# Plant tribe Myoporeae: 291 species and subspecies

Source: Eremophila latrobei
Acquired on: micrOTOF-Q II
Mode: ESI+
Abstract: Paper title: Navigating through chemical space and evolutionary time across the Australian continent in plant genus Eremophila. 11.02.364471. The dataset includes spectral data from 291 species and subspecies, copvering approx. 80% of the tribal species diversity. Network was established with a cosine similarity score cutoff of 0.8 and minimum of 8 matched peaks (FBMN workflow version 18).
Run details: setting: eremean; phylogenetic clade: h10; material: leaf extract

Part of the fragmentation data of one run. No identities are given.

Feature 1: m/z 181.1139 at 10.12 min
LARGE, over 30%: 125.060 | MEDIUM, 5 to 30%: 68.997, 77.038, 79.054, 91.054, 93.070, 107.086, 126.064 | SMALL, up to 5%: 105.069, 119.085, 121.101, 135.116

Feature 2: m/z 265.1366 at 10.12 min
LARGE, over 30%: 83.049 | MEDIUM, 5 to 30%: 119.085, 135.080, 163.077 | SMALL, up to 5%: 84.052, 91.054, 117.069, 191.070

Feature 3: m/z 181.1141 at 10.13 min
LARGE, over 30%: 125.060 | MEDIUM, 5 to 30%: 68.997, 77.038, 79.053, 91.053, 93.069, 107.085, 126.063 | SMALL, up to 5%: 105.070, 119.086, 121.100, 135.118

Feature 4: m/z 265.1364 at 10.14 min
LARGE, over 30%: 83.049 | MEDIUM, 5 to 30%: 117.068, 119.086, 135.080, 163.075 | SMALL, up to 5%: 84.052, 91.054

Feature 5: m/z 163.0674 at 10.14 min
LARGE, over 30%: 79.054, 91.054 | MEDIUM, 5 to 30%: 65.040, 67.058, 77.038, 92.058, 93.069, 103.053, 105.070, 107.083, 115.055, 117.070, 118.074, 119.058, 119.085, 135.079, 145.100 | SMALL, up to 5%: 78.045, 80.057, 95.049, 116.062, 121.102

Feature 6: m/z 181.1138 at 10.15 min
LARGE, over 30%: 125.060 | MEDIUM, 5 to 30%: 77.038, 79.053, 91.054, 93.070, 107.085, 126.062 | SMALL, up to 5%: 68.997, 105.070, 119.085, 121.101, 135.118

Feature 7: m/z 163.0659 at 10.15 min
LARGE, over 30%: 77.038, 79.053, 91.054 | MEDIUM, 5 to 30%: 65.039, 67.053, 81.069, 92.061, 93.071, 104.061, 105.041, 105.072, 107.084, 115.054, 117.069, 118.074, 119.083, 121.025, 121.097, 133.072, 135.078, 145.098 | SMALL, up to 5%: 95.050

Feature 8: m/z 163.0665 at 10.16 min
LARGE, over 30%: 79.054, 91.054, 117.070 | MEDIUM, 5 to 30%: 65.039, 67.052, 77.038, 92.057, 93.070, 103.053, 105.072, 107.055, 107.083, 115.053, 116.062, 119.086, 121.026, 121.097, 135.082, 145.081 | SMALL, up to 5%: 106.075, 109.064, 133.069

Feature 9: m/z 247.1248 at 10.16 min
LARGE, over 30%: 83.049, 117.069, 119.085, 135.079, 163.076 | MEDIUM, 5 to 30%: 79.053, 84.054, 91.054, 93.033, 93.070, 95.015, 96.016, 105.069, 107.049, 107.087, 118.070, 121.067, 136.081, 145.066, 191.067, 191.141

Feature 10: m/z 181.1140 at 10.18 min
LARGE, over 30%: 125.060 | MEDIUM, 5 to 30%: 77.038, 79.054, 91.054, 93.070, 107.086, 126.063 | SMALL, up to 5%: 68.997, 105.069, 119.086, 121.101, 135.118

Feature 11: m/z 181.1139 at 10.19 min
LARGE, over 30%: 125.060 | MEDIUM, 5 to 30%: 77.039, 79.054, 91.054, 93.070, 105.070, 107.086, 121.100, 126.063 | SMALL, up to 5%: 68.997, 119.085, 135.117

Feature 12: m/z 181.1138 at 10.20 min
LARGE, over 30%: 125.060 | MEDIUM, 5 to 30%: 77.038, 79.053, 91.054, 93.070, 105.070, 107.085, 121.101, 126.063, 135.116 | SMALL, up to 5%: 68.997, 119.085, 145.101

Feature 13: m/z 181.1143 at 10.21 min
LARGE, over 30%: 125.060 | MEDIUM, 5 to 30%: 68.996, 77.038, 79.054, 91.054, 93.070, 105.070, 107.085, 121.102, 135.116 | SMALL, up to 5%: 119.086, 126.064, 163.111

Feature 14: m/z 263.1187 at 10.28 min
LARGE, over 30%: 83.048 | MEDIUM, 5 to 30%: 91.053, 133.064, 135.084, 163.071 | SMALL, up to 5%: 84.052, 117.069, 119.081, 119.106, 161.057

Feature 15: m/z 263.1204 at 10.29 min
LARGE, over 30%: 83.049 | MEDIUM, 5 to 30%: 107.086, 117.066, 133.065, 135.082, 163.087, 191.112 | SMALL, up to 5%: 119.087, 125.051, 145.096, 187.111

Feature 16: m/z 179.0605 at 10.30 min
LARGE, over 30%: 125.059 | MEDIUM, 5 to 30%: 77.038, 79.054, 91.055, 93.070, 105.072, 107.084, 119.085, 121.103, 135.116 | SMALL, up to 5%: 67.053, 68.997, 69.070, 81.073, 83.049, 91.100, 107.044, 120.100, 145.096, 163.108

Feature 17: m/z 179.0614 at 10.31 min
LARGE, over 30%: 125.059 | MEDIUM, 5 to 30%: 68.998, 77.038, 79.053, 91.057, 93.070, 105.069, 107.085, 121.065, 121.103, 135.119, 163.112 | SMALL, up to 5%: 67.039, 81.066, 95.048, 97.064, 105.045

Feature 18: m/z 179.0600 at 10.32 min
LARGE, over 30%: 125.059 | MEDIUM, 5 to 30%: 77.039, 79.053, 91.054, 93.069, 95.085, 105.069, 107.086, 121.106, 135.119, 145.100 | SMALL, up to 5%: 67.052, 68.995, 81.070, 94.093, 97.063, 103.051, 106.111, 117.067, 119.087, 163.106

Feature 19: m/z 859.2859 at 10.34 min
LARGE, over 30%: 177.054, 207.064 | MEDIUM, 5 to 30%: 145.024, 175.039, 178.058, 205.104, 208.064, 333.106, 353.114, 479.151, 485.179, 491.180, 545.173, 692.232

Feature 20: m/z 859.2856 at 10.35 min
LARGE, over 30%: 177.055, 207.065 | MEDIUM, 5 to 30%: 143.066, 178.065, 208.068, 321.108, 333.102, 353.126, 461.140, 489.185, 545.157, 691.241 | SMALL, up to 5%: 209.118, 369.152, 490.195, 655.195

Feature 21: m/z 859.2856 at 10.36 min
LARGE, over 30%: 177.054, 207.065 | MEDIUM, 5 to 30%: 208.067, 333.103, 351.101, 353.128, 489.183, 491.143, 545.189, 692.224 | SMALL, up to 5%: 145.028, 490.183

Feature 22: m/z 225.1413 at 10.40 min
LARGE, over 30%: 83.049 | MEDIUM, 5 to 30%: 79.055, 80.058, 81.070, 84.055, 91.054, 95.084, 107.053, 107.086, 123.079, 151.074 | SMALL, up to 5%: 65.043, 69.035, 71.011, 77.035, 125.097, 135.130, 152.071, 175.043

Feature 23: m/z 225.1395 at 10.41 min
LARGE, over 30%: 83.048 | MEDIUM, 5 to 30%: 79.053, 81.069, 84.051, 93.069, 95.085, 105.067, 107.084, 123.082, 151.074 | SMALL, up to 5%: 69.035, 80.055, 91.054, 107.045, 119.088, 125.100, 126.108, 149.089

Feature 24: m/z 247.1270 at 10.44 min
LARGE, over 30%: 83.049 | MEDIUM, 5 to 30%: 84.051, 95.013, 107.085, 117.067, 119.084, 135.078, 149.094 | SMALL, up to 5%: 79.055, 93.066, 107.043, 110.138, 145.075

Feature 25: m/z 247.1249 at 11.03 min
LARGE, over 30%: 83.049 | MEDIUM, 5 to 30%: 91.056, 95.013, 117.070, 119.085, 135.081, 145.065, 163.076 | SMALL, up to 5%: 79.054, 84.055, 107.050, 107.086, 123.045, 136.085, 147.082, 175.077

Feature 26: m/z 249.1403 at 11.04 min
LARGE, over 30%: 83.048, 95.011, 119.085, 135.080, 163.074 | MEDIUM, 5 to 30%: 69.070, 79.056, 81.069, 84.052, 85.064, 91.054, 93.033, 93.069, 105.034, 107.082, 117.069, 123.044, 136.085, 145.067, 147.081, 175.076, 191.072

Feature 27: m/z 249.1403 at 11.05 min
LARGE, over 30%: 83.048, 117.070, 119.085, 135.080, 163.077 | MEDIUM, 5 to 30%: 79.053, 84.053, 85.065, 91.055, 93.031, 93.071, 95.012, 107.087, 108.088, 118.071, 120.087, 136.085, 145.067, 147.079, 164.078, 175.075, 191.068

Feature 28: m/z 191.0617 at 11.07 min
LARGE, over 30%: 79.053, 91.054, 107.085, 117.068, 135.081 | MEDIUM, 5 to 30%: 65.036, 67.074, 81.070, 93.034, 93.068, 103.054, 105.045, 105.069, 107.048, 108.095, 115.055, 116.058, 119.084, 135.154, 136.085, 145.063, 163.081

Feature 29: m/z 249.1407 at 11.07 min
LARGE, over 30%: 83.049, 91.054, 117.069, 119.085, 135.081, 163.075 | MEDIUM, 5 to 30%: 79.054, 85.065, 92.057, 95.011, 105.069, 107.084, 118.074, 120.088, 136.084, 145.065, 147.081, 164.077, 175.076, 191.071 | SMALL, up to 5%: 81.069, 192.071

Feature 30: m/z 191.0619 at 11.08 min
LARGE, over 30%: 79.053, 91.055, 107.085, 115.055, 117.070, 135.083 | MEDIUM, 5 to 30%: 77.035, 80.056, 81.070, 92.059, 93.072, 103.056, 105.071, 109.062, 118.076, 119.086, 145.066, 163.081 | SMALL, up to 5%: 91.101, 107.049

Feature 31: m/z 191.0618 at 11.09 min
LARGE, over 30%: 79.054, 91.054, 107.084, 117.071, 135.082 | MEDIUM, 5 to 30%: 77.035, 80.058, 81.070, 92.058, 93.031, 93.073, 103.052, 104.058, 105.068, 107.050, 108.088, 115.053, 118.071, 119.086, 121.061, 136.083, 145.059

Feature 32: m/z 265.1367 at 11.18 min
LARGE, over 30%: 83.048 | MEDIUM, 5 to 30%: 79.052, 84.058, 107.085, 117.069, 119.086, 135.077, 145.063, 163.076, 164.075, 191.072 | SMALL, up to 5%: 91.055, 93.067, 97.062, 107.043, 109.028, 121.063, 121.104, 147.082, 165.091, 197.787

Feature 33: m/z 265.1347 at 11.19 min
LARGE, over 30%: 83.049 | MEDIUM, 5 to 30%: 117.071, 119.086, 135.081, 163.074 | SMALL, up to 5%: 84.051, 91.053, 107.087, 120.090, 145.061, 164.074

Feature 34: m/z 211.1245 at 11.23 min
LARGE, over 30%: 151.076 | MEDIUM, 5 to 30%: 79.055, 81.068, 91.058, 93.072, 95.046, 95.086, 105.069, 109.063, 123.081, 133.062, 137.064, 152.080 | SMALL, up to 5%: 153.081

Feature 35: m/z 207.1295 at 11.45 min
LARGE, over 30%: 79.054, 91.055, 107.084, 151.075 | MEDIUM, 5 to 30%: 77.037, 80.056, 81.069, 83.049, 92.059, 95.086, 105.070, 108.089, 119.059, 119.084, 123.079, 152.080 | SMALL, up to 5%: 65.039, 67.055, 78.049, 93.066, 109.062, 133.096

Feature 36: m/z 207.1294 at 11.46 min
LARGE, over 30%: 79.054, 91.054, 107.085, 151.075 | MEDIUM, 5 to 30%: 67.055, 77.037, 81.068, 92.058, 95.086, 105.070, 108.087, 119.062, 119.083, 123.082, 152.078 | SMALL, up to 5%: 65.041, 80.058, 83.048, 93.066, 106.076, 109.063

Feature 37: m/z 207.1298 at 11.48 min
LARGE, over 30%: 79.054, 91.054, 107.085, 151.074 | MEDIUM, 5 to 30%: 77.037, 80.056, 83.049, 92.059, 95.085, 105.069, 108.086, 119.091, 123.080 | SMALL, up to 5%: 65.038, 67.055, 81.073, 93.068, 106.073, 109.067, 119.062, 149.098, 152.077

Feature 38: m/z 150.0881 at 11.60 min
LARGE, over 30%: 77.038, 79.054, 81.033, 81.070, 91.054 | MEDIUM, 5 to 30%: 67.055, 82.036, 82.074, 93.069, 95.046, 105.066, 106.071, 116.059 | SMALL, up to 5%: 66.045, 103.059, 107.048, 131.085

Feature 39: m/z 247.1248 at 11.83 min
LARGE, over 30%: 83.049, 117.069, 135.080, 163.074 | MEDIUM, 5 to 30%: 79.058, 84.052, 91.054, 105.069, 107.087, 118.077, 119.087, 136.083, 145.067, 164.078 | SMALL, up to 5%: 90.973, 92.057, 93.036, 107.048, 115.054, 161.101

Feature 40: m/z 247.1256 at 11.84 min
LARGE, over 30%: 83.049, 117.069, 119.084, 135.081, 163.075 | MEDIUM, 5 to 30%: 79.052, 81.068, 84.053, 91.054, 93.034, 107.086, 136.087, 145.064 | SMALL, up to 5%: 71.012, 93.073, 94.077, 115.057, 149.102, 164.080

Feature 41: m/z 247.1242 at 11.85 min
LARGE, over 30%: 83.048, 117.070, 119.086, 135.079, 163.075 | MEDIUM, 5 to 30%: 79.054, 81.068, 84.052, 91.054, 92.059, 93.034, 107.085, 136.082, 145.065, 164.080 | SMALL, up to 5%: 65.040, 105.068, 107.061, 115.054, 117.111, 120.089, 147.081

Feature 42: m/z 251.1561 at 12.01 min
LARGE, over 30%: 81.069, 85.064, 111.044 | MEDIUM, 5 to 30%: 57.068, 67.054, 79.053, 83.048, 86.069, 93.069, 95.083, 99.007, 105.069, 107.084, 109.073, 112.043, 121.099, 131.101, 149.094, 177.087, 179.071 | SMALL, up to 5%: 91.050, 125.056

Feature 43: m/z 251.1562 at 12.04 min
LARGE, over 30%: 85.065, 93.069, 111.045, 121.101, 149.095 | MEDIUM, 5 to 30%: 67.051, 79.055, 81.069, 83.046, 86.070, 91.052, 95.082, 99.005, 105.068, 106.071, 107.086, 108.093, 121.066, 123.078, 131.085, 167.107, 179.067

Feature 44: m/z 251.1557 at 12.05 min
LARGE, over 30%: 81.069, 85.064, 93.069, 111.043 | MEDIUM, 5 to 30%: 57.070, 67.054, 79.053, 83.048, 94.071, 95.084, 97.062, 99.009, 105.068, 107.085, 109.067, 121.064, 121.101, 125.057, 131.087, 149.099, 150.100, 167.109

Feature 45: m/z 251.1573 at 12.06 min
LARGE, over 30%: 79.053, 85.064, 93.069, 111.044, 121.103, 149.096 | MEDIUM, 5 to 30%: 67.053, 81.070, 83.050, 91.054, 95.085, 97.026, 97.062, 99.005, 105.071, 107.087, 121.062, 123.075, 125.063, 131.087, 151.111, 167.107

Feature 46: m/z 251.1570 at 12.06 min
LARGE, over 30%: 79.054, 85.064, 93.070, 105.069, 111.043, 121.101, 149.097 | MEDIUM, 5 to 30%: 57.069, 67.056, 81.068, 83.047, 86.067, 91.055, 95.085, 97.065, 99.008, 107.087, 121.065, 125.061, 151.079, 167.106, 191.142

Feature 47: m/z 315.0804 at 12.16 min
LARGE, over 30%: 300.061, 315.085 | MEDIUM, 5 to 30%: 272.068, 301.057 | SMALL, up to 5%: 79.050, 81.063, 83.050, 228.878, 243.087

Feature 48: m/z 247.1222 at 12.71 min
LARGE, over 30%: 83.048, 163.075 | MEDIUM, 5 to 30%: 105.064, 107.085, 119.086, 147.078, 149.097, 164.116, 175.151, 206.091 | SMALL, up to 5%: 79.056, 84.053, 107.049, 123.040, 145.096, 161.128

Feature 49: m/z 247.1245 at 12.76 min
LARGE, over 30%: 83.049, 163.076 | MEDIUM, 5 to 30%: 79.053, 84.052, 107.088, 119.088, 135.083, 147.044, 147.077, 162.092, 164.081, 177.091, 178.119 | SMALL, up to 5%: 95.012, 115.053, 121.018, 187.113

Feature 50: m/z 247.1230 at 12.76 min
LARGE, over 30%: 83.049, 163.073 | MEDIUM, 5 to 30%: 84.054, 91.054, 93.072, 105.065, 119.086, 121.065, 131.082, 135.077, 145.058, 149.089

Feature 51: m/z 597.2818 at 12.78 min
LARGE, over 30%: 83.049, 281.137 | MEDIUM, 5 to 30%: 97.074, 125.058, 139.073, 163.074, 181.082, 181.124, 191.107, 263.133, 282.145, 299.145, 301.160, 309.130, 334.214 | SMALL, up to 5%: 121.065, 189.144

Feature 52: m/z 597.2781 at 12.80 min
LARGE, over 30%: 83.049, 281.137 | MEDIUM, 5 to 30%: 84.051, 139.082, 151.063, 163.078, 181.128, 225.226, 245.115, 263.127, 282.133, 299.153, 309.130 | SMALL, up to 5%: 167.074, 193.119, 199.098, 229.135, 235.126, 247.134

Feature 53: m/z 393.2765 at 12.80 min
LARGE, over 30%: 376.259 | MEDIUM, 5 to 30%: 293.185, 377.255, 377.307 | SMALL, up to 5%: 211.098, 293.229, 323.060, 378.269

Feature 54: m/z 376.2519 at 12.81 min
LARGE, over 30%: 209.128, 292.202, 293.188, 302.185 | MEDIUM, 5 to 30%: 177.090, 208.145, 259.191, 275.171, 303.189, 358.237, 359.245

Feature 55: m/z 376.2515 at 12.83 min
LARGE, over 30%: 209.130, 292.203, 293.186, 302.182 | MEDIUM, 5 to 30%: 125.077, 210.126, 218.130, 275.175, 294.191, 303.191, 331.369, 358.247 | SMALL, up to 5%: 175.068, 208.150, 219.137, 274.205, 318.212

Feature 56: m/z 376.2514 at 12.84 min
LARGE, over 30%: 292.200, 293.187, 302.183 | MEDIUM, 5 to 30%: 83.049, 208.147, 209.131, 210.119, 218.128, 230.122, 275.176, 294.190, 303.187, 358.242 | SMALL, up to 5%: 57.068, 123.071, 126.053, 191.120, 268.085, 276.188, 343.224

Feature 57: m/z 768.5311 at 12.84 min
LARGE, over 30%: 376.258, 393.285 | MEDIUM, 5 to 30%: 377.260, 377.368, 394.291 | SMALL, up to 5%: 395.338

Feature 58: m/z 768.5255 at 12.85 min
LARGE, over 30%: 376.259, 393.286 | MEDIUM, 5 to 30%: 377.258, 394.290 | SMALL, up to 5%: 181.137, 395.280, 396.354

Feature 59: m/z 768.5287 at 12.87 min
LARGE, over 30%: 376.259, 393.286 | MEDIUM, 5 to 30%: 377.260, 378.259, 394.285 | SMALL, up to 5%: 395.284

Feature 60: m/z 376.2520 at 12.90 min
LARGE, over 30%: 209.128, 292.200, 293.188, 302.187 | MEDIUM, 5 to 30%: 210.133, 218.136, 219.131, 274.193, 275.171, 294.185, 303.186, 358.246, 359.250 | SMALL, up to 5%: 57.071, 85.074, 191.115

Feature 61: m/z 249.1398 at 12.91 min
LARGE, over 30%: 83.049, 95.013, 147.081 | MEDIUM, 5 to 30%: 79.053, 85.064, 93.070, 96.016, 97.063, 105.071, 119.087, 121.100, 129.071, 149.096 | SMALL, up to 5%: 81.069, 91.053, 107.049, 107.083, 111.042, 121.062, 125.059, 131.086, 151.074

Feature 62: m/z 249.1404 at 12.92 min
LARGE, over 30%: 83.048, 95.013 | MEDIUM, 5 to 30%: 81.069, 96.016, 119.085, 121.101, 129.070, 147.080 | SMALL, up to 5%: 79.053, 84.052, 91.054, 93.069, 105.070, 148.086

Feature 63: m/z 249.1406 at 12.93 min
LARGE, over 30%: 83.048, 95.013 | MEDIUM, 5 to 30%: 119.085, 121.100, 129.070, 147.080 | SMALL, up to 5%: 79.053, 81.069, 91.054, 93.070, 96.016, 105.070, 148.083, 151.074
